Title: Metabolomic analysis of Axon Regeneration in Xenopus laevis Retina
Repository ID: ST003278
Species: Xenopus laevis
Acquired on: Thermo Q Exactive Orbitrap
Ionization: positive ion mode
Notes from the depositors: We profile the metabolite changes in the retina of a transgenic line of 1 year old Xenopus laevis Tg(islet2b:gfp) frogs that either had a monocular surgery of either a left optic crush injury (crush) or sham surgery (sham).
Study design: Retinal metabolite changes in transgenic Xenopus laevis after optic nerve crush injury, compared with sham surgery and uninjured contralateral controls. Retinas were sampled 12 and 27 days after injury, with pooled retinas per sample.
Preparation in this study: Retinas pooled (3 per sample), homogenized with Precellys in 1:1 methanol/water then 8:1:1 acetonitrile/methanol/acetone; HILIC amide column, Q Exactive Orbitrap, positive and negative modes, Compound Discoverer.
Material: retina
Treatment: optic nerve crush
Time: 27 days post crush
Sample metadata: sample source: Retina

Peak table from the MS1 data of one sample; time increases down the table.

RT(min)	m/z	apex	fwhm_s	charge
3.07	685.3906	3.5e5	5	-
3.07	402.3569	3.4e5	4	-
3.07	212.1489	3.4e5	4	-
3.07	374.2615	3.4e5	4	-
3.07	313.1978	3.4e5	4	-
3.07	71.0821	3.4e5	4	-
3.07	522.3182	3.3e5	4	-
3.07	537.3387	3.3e5	4	-
3.07	608.3839	3.3e5	4	-
3.07	272.2941	3.3e5	4	-
3.07	698.4228	3.1e5	4	1
3.07	240.1800	3.1e5	4	-
3.07	215.1250	3.1e5	6	-
3.07	631.2999	3.1e5	8	-
3.07	752.5139	2.9e5	4	1
3.07	387.0859	2.9e5	4	-
3.07	193.1333	2.9e5	4	-
3.07	581.3645	2.8e5	4	-
3.07	509.2865	2.8e5	6	-
3.07	405.0525	2.8e5	4	-
3.07	114.1278	2.8e5	4	-
3.07	334.2863	2.7e5	4	-
3.07	158.1537	2.7e5	4	-
3.07	106.0654	2.7e5	7	-
3.07	527.2736	2.7e5	6	-
3.07	101.1076	2.7e5	4	-
3.07	481.2609	2.7e5	4	-
3.07	268.2111	2.6e5	4	-
3.07	200.2369	2.6e5	4	-
3.07	428.3724	2.6e5	4	-
3.07	362.3044	2.5e5	4	-
3.07	251.1848	2.5e5	4	-
3.07	368.3513	2.5e5	19	-
3.07	376.3565	2.5e5	4	-
3.07	675.3258	2.4e5	7	-
3.07	372.2584	2.4e5	4	-
3.07	220.0900	2.4e5	5	-
3.07	159.0275	2.4e5	6	-
3.07	571.2996	2.3e5	7	-
3.07	239.1482	2.3e5	4	-
3.07	340.2573	2.3e5	6	-
3.07	212.1429	2.3e5	4	-
3.07	444.3308	2.2e5	4	-
3.07	244.2267	2.2e5	4	-
3.07	478.2917	2.2e5	5	-
3.07	236.1502	2.2e5	4	-
3.07	796.5398	2.2e5	4	1
3.07	482.4040	2.1e5	4	-
3.07	188.1641	2.1e5	6	-
3.15	346.3094	1.9e6	4	1
3.15	130.1589	1.7e6	4	1
3.15	282.3148	1.7e6	4	1
3.15	167.1539	1.6e6	4	-
3.15	141.1383	1.6e6	4	1
3.15	263.0882	1.5e6	4	1
3.15	182.1033	1.5e6	4	-
3.15	352.1814	1.5e6	4	1
3.15	337.2396	1.4e6	4	1
3.15	316.2110	1.4e6	4	1
3.15	205.0790	1.4e6	4	1
3.15	353.1443	1.3e6	4	1
3.15	125.1072	1.3e6	4	1
3.15	228.2680	1.3e6	4	1
3.15	314.3044	1.2e6	4	1
3.15	318.2783	1.2e6	4	1
3.15	388.2529	1.2e6	4	1
3.15	313.3203	1.2e6	4	1
3.15	344.2269	1.2e6	4	1
3.15	368.4241	1.1e6	4	1
3.15	324.1502	1.1e6	4	1
3.15	285.2893	1.1e6	4	1
3.15	432.2791	1.0e6	4	1
3.15	79.9902	9.4e5	4	-
3.15	576.4090	9.0e5	4	1
3.15	271.2736	8.9e5	4	1
3.15	476.3053	8.5e5	4	1
3.15	300.2009	8.5e5	4	-
3.15	326.3772	8.5e5	4	1
3.15	299.3050	8.0e5	4	1
3.15	139.1227	8.0e5	4	-
3.15	217.1041	7.9e5	4	-
3.15	532.3828	7.5e5	4	1
3.15	273.1665	7.3e5	4	-
3.15	195.1488	7.3e5	4	-
3.15	366.2911	7.3e5	4	1
3.15	312.2888	7.3e5	4	-
3.15	664.4611	7.2e5	4	1
3.15	620.4352	7.2e5	4	1
3.15	270.2784	7.1e5	4	-
3.15	182.1900	7.0e5	4	-
3.15	599.3884	6.7e5	4	1
3.15	118.0862	6.7e5	4	-
3.15	305.1561	6.6e5	4	-
3.15	360.2369	6.6e5	4	-
3.15	95.0607	6.5e5	4	-
3.15	114.0662	6.3e5	4	-
3.15	312.3616	6.1e5	4	-
3.15	520.3314	6.0e5	4	1
3.15	488.3567	6.0e5	4	1
3.15	87.0921	6.0e5	6	-
3.15	242.2835	5.8e5	4	1
3.15	369.3829	5.8e5	4	1
3.15	272.2576	5.8e5	4	-
3.15	286.3096	5.7e5	4	-
3.15	635.3651	5.7e5	4	1
3.15	258.2784	5.7e5	4	1
3.15	261.1301	5.6e5	4	-
3.15	374.3406	5.5e5	4	-
3.15	338.2598	5.3e5	4	-
3.15	564.3575	5.3e5	4	1
3.15	388.2407	5.2e5	4	1
3.15	124.0868	5.2e5	4	-
3.15	708.4874	5.2e5	4	1
3.15	342.3357	5.1e5	4	-
3.15	296.2939	4.6e5	4	-
3.15	277.1133	4.6e5	6	-
3.15	178.0719	4.6e5	3	-
3.15	111.0917	4.5e5	4	-
3.15	452.2662	4.5e5	4	-
3.15	180.0585	4.5e5	5	-
3.15	127.1229	4.5e5	4	-
3.15	153.1383	4.3e5	4	-
3.15	340.3928	4.3e5	4	1
3.15	337.1454	4.3e5	4	-
3.15	196.2056	4.2e5	4	1
3.15	288.2888	4.2e5	4	-
3.15	316.3202	4.2e5	4	-
3.15	133.0758	4.1e5	4	-
3.15	349.1822	4.1e5	4	-
3.15	154.0720	4.0e5	4	-
3.15	270.3146	4.0e5	4	-
3.15	102.1279	4.0e5	3	-
3.15	208.1175	4.0e5	4	-
3.15	123.0790	3.9e5	4	-
3.15	371.0912	3.8e5	4	-
3.15	91.0545	3.8e5	4	-
3.15	230.2472	3.8e5	4	-
3.15	118.1226	3.7e5	4	-
3.15	388.3926	3.6e5	4	-
3.15	522.3178	3.5e5	4	-
3.15	608.3835	3.5e5	4	1
3.15	654.3959	3.4e5	4	1
3.15	566.3439	3.4e5	4	1
3.15	610.3699	3.3e5	4	1
3.15	132.1017	3.2e5	4	-
3.15	212.1487	3.2e5	4	-
3.15	328.2319	3.2e5	4	-
3.15	144.9818	3.2e5	5	-
3.15	698.4225	3.2e5	4	1
3.15	393.2081	3.1e5	4	-
3.15	71.0820	3.1e5	4	-
3.15	334.2862	3.1e5	4	-
3.15	378.1971	3.1e5	4	-
3.15	453.2085	3.0e5	6	-
3.15	155.1175	3.0e5	4	-
3.15	641.3645	3.0e5	12	-
3.15	308.2423	2.9e5	4	-
3.15	244.2265	2.9e5	4	-
3.15	69.0453	2.9e5	4	-
3.15	114.1277	2.9e5	4	-
3.15	115.1230	2.8e5	4	-
3.15	365.1562	2.8e5	6	-
3.15	752.5134	2.8e5	4	-
3.15	195.1223	2.8e5	4	-
3.15	330.1988	2.7e5	5	-
3.15	402.3566	2.6e5	4	-
3.15	296.2424	2.6e5	5	-
3.15	444.3307	2.6e5	4	1
3.15	313.3647	2.5e5	7	-
3.15	405.0522	2.5e5	4	-
3.15	155.1441	2.5e5	5	-
3.15	437.2344	2.5e5	10	-
3.15	362.3043	2.5e5	4	-
3.15	581.3643	2.5e5	8	-
3.15	792.5520	2.4e5	4	1
3.15	541.2605	2.4e5	4	-
3.15	481.2604	2.4e5	4	-
3.15	493.3122	2.3e5	6	-
3.15	268.2110	2.3e5	5	-
3.15	495.0892	2.3e5	8	-
3.15	597.3381	2.3e5	4	-
3.15	330.3144	2.3e5	4	-
3.15	331.2080	2.3e5	5	-
3.15	240.1799	2.2e5	4	-
3.15	116.1070	2.2e5	4	-
3.15	155.1539	2.1e5	5	-
3.15	376.3563	2.1e5	4	-
3.15	276.2680	2.1e5	4	-
3.17	760.5829	1.5e6	4	1
3.17	732.5515	1.4e6	4	1
3.17	758.5670	3.9e5	5	1
3.26	233.2006	2.0e6	4	1
3.26	167.1539	1.8e6	4	-
3.26	137.0455	1.8e6	4	-
3.26	299.3129	1.7e6	4	-
3.26	282.3148	1.7e6	4	-
3.26	257.3024	1.6e6	4	-
3.26	88.1125	1.3e6	4	-
3.26	79.9902	1.3e6	4	-
3.26	263.0882	1.2e6	4	1
3.26	353.1442	1.1e6	4	1
3.26	314.3043	1.1e6	4	1
3.26	228.2680	1.0e6	4	1
3.26	361.3646	9.4e5	4	-
3.26	832.5829	8.9e5	4	1
3.26	318.2782	8.8e5	4	-
3.26	105.1105	8.7e5	4	-
3.26	368.4240	7.8e5	4	-
3.26	804.5517	7.7e5	4	1
3.26	320.2884	7.6e5	4	-
3.26	271.2736	7.3e5	4	-
3.26	217.1041	7.1e5	3	-
3.26	780.5516	7.1e5	4	1
3.26	285.2893	6.9e5	4	1
3.26	878.5669	6.8e5	4	1
3.26	324.1502	6.7e5	4	-
3.26	123.0790	6.6e5	4	-
3.26	95.0607	6.5e5	4	-
3.26	182.1033	6.3e5	4	-
3.26	87.1002	6.1e5	4	-
3.26	139.1227	5.6e5	4	-
3.26	81.0452	5.3e5	10	-
3.26	342.3357	5.0e5	4	-
3.26	242.2835	4.8e5	4	-
3.26	114.0662	4.6e5	4	-
3.26	273.1664	4.6e5	4	-
3.26	195.1487	4.5e5	4	-
3.26	118.1226	4.3e5	4	-
3.26	261.1301	4.2e5	4	-
3.26	782.5680	4.1e5	4	1
3.26	880.5832	4.1e5	4	1
3.26	347.3128	4.0e5	4	-
3.26	153.1382	3.9e5	4	-
3.26	564.3574	3.8e5	4	1
3.26	338.2598	3.7e5	4	-
3.26	316.3201	3.4e5	4	-
3.26	69.0453	3.3e5	4	-
3.26	127.1228	3.3e5	4	-
3.26	212.1487	3.2e5	4	-
3.26	302.2833	3.1e5	5	-
3.26	248.2213	3.0e5	5	-
3.26	155.1441	2.8e5	5	-
3.26	208.1174	2.8e5	4	-
3.26	306.3056	2.8e5	5	-
3.26	155.1175	2.8e5	4	-
3.26	180.0585	2.7e5	4	-
3.26	133.0758	2.6e5	4	-
3.26	91.0544	2.5e5	4	-
3.26	388.3925	2.4e5	4	-
3.26	298.3457	2.4e5	5	-
3.26	155.1539	2.2e5	4	-
3.26	154.0720	2.2e5	5	-
3.26	854.5663	2.1e5	4	1
3.26	597.3380	2.1e5	6	-
3.26	198.0973	2.1e5	5	-
3.26	378.1969	2.1e5	4	-
3.27	74.0969	1.6e6	4	-
3.36	348.2094	1.6e6	4	1
3.36	279.0926	1.6e6	4	1
3.36	834.5986	1.5e6	4	1
3.36	105.0425	1.2e6	4	1
3.36	758.5676	1.2e6	4	1
3.36	360.3614	1.1e6	4	1
3.36	113.1074	9.9e5	4	1
3.36	318.2913	9.8e5	4	1
3.36	146.1172	8.6e5	4	-
3.36	272.1848	8.1e5	4	1
3.36	233.2006	8.0e5	4	1
3.36	102.0915	7.8e5	4	1
3.36	299.3129	7.6e5	4	1
3.36	137.0455	7.4e5	4	-
3.36	141.1383	7.4e5	4	1
3.36	257.3025	6.8e5	4	1
3.36	314.3044	6.8e5	4	1
3.36	282.3148	6.4e5	4	1
3.36	832.5829	6.1e5	4	1
3.36	167.1539	6.0e5	4	-
3.36	346.3094	5.9e5	4	1
3.36	130.1589	5.6e5	4	1
3.36	780.5518	5.6e5	4	1
3.36	125.1072	5.3e5	4	-
3.36	299.3049	5.2e5	4	1
3.36	730.5362	5.2e5	4	1
3.36	271.2736	5.2e5	4	1
3.36	313.3203	4.9e5	4	1
3.36	734.5683	4.8e5	9	1
3.36	353.1443	4.8e5	4	1
3.36	228.2680	4.7e5	4	1
3.36	804.5516	4.7e5	4	1
3.36	263.0882	4.6e5	4	1
3.36	746.6038	4.5e5	4	1
3.36	782.5676	4.3e5	4	1
3.36	81.0452	4.1e5	4	-
3.36	123.0790	4.0e5	4	-
3.36	786.5989	3.8e5	4	1
3.36	195.1488	3.6e5	4	-
3.36	139.1227	3.6e5	4	1
3.36	878.5668	3.4e5	4	1
3.36	205.0789	3.3e5	4	-
3.36	324.1502	3.3e5	4	1
3.36	284.3226	3.3e5	5	-
3.36	337.2396	3.0e5	4	-
3.36	228.2316	3.0e5	4	-
3.36	118.0863	3.0e5	4	-
3.36	95.0607	3.0e5	4	-
3.36	318.2783	2.9e5	4	-
3.36	348.3251	2.9e5	4	1
3.36	217.1041	2.8e5	4	-
3.36	352.1815	2.8e5	4	1
3.36	576.4089	2.6e5	4	1
3.36	344.2270	2.6e5	4	1
3.36	102.1279	2.6e5	3	-
3.36	79.9902	2.5e5	4	-
3.36	312.2888	2.5e5	4	1
3.36	432.2792	2.5e5	4	-
3.36	316.2110	2.5e5	4	1
3.36	326.3772	2.5e5	4	1
3.36	532.3829	2.5e5	4	-
3.36	316.3201	2.4e5	4	1
3.36	368.4240	2.4e5	4	1
3.36	388.2529	2.4e5	4	-
3.36	620.4351	2.4e5	4	1
3.36	182.1899	2.4e5	4	-
3.36	706.5366	2.3e5	4	1
3.36	270.2785	2.3e5	4	-
3.36	277.1133	2.2e5	4	-
3.36	664.4612	2.2e5	4	1
3.36	258.2784	2.1e5	4	-
3.36	111.0918	2.1e5	4	-
3.36	476.3051	2.1e5	4	-
3.41	284.3266	2.7e5	4	-
3.45	74.0969	2.0e6	6	-
3.45	79.9902	3.6e5	4	-
3.54	83.0608	4.2e5	5	-
3.55	74.0969	9.0e5	4	-
3.64	298.3097	2.0e6	4	1
3.64	248.2214	1.6e6	4	1
3.64	86.0968	1.3e6	3	1
3.64	300.3253	1.1e6	4	1
3.64	146.1173	1.1e6	3	-
3.64	113.1074	8.7e5	4	1
3.64	279.0926	8.3e5	7	1
3.64	360.3615	8.3e5	4	1
3.64	167.1540	6.7e5	4	-
3.64	282.3149	6.3e5	4	1
3.64	125.1073	5.7e5	4	1
3.64	126.1277	5.5e5	4	1
3.64	318.2914	4.9e5	4	1
3.64	205.0790	4.7e5	4	1
3.64	195.1488	4.5e5	4	1
3.64	348.2095	4.4e5	4	1
3.64	139.1227	4.1e5	4	1
3.64	233.2007	4.1e5	4	1
3.64	263.0883	3.9e5	4	1
3.64	130.1589	3.8e5	4	1
3.64	314.3045	3.6e5	4	1
3.64	285.2894	3.3e5	4	1
3.64	271.2737	3.1e5	4	1
3.64	137.0456	3.1e5	4	-
3.64	346.3095	3.1e5	4	1
3.64	155.1176	3.0e5	4	1
3.64	342.3358	3.0e5	3	1
3.64	353.1444	2.9e5	4	1
3.64	202.1797	2.7e5	4	1
3.64	118.0863	2.7e5	4	-
3.64	313.3204	2.7e5	4	1
3.64	217.1042	2.6e5	4	-
3.64	337.2397	2.6e5	4	-
3.64	127.1229	2.5e5	4	-
3.64	299.3050	2.5e5	4	1
3.64	228.2681	2.4e5	4	1
3.64	272.1849	2.3e5	4	1
3.64	576.4090	2.2e5	7	1
3.64	344.2269	2.2e5	6	1
3.64	273.1666	2.1e5	4	-
3.66	105.0425	7.0e5	6	1
3.66	102.0916	6.7e5	6	1
3.66	81.0452	4.5e5	6	-
3.66	95.0607	3.9e5	6	-
3.66	123.0790	3.6e5	6	-
3.66	97.0763	2.2e5	7	-
3.66	88.1125	2.1e5	6	-
3.69	141.1383	8.5e5	8	1
3.71	526.2913	7.6e5	9	-
3.71	87.0920	3.6e5	5	-
3.73	102.1279	9.4e5	5	-
3.82	102.1279	1.6e6	4	-
3.82	104.1071	1.2e6	4	-
3.85	496.3383	2.1e6	4	1
3.85	304.2990	2.0e6	4	1
3.85	256.2991	1.9e6	4	1
3.85	111.0918	1.7e6	4	1
3.85	298.3096	1.5e6	4	1
3.85	494.3227	1.5e6	4	1
3.85	95.0607	1.3e6	4	-
3.85	97.0763	1.3e6	4	1
3.85	88.1125	1.3e6	4	-
3.85	105.1105	1.2e6	4	-
3.85	526.2913	1.1e6	5	1
3.85	103.1313	1.1e6	4	-
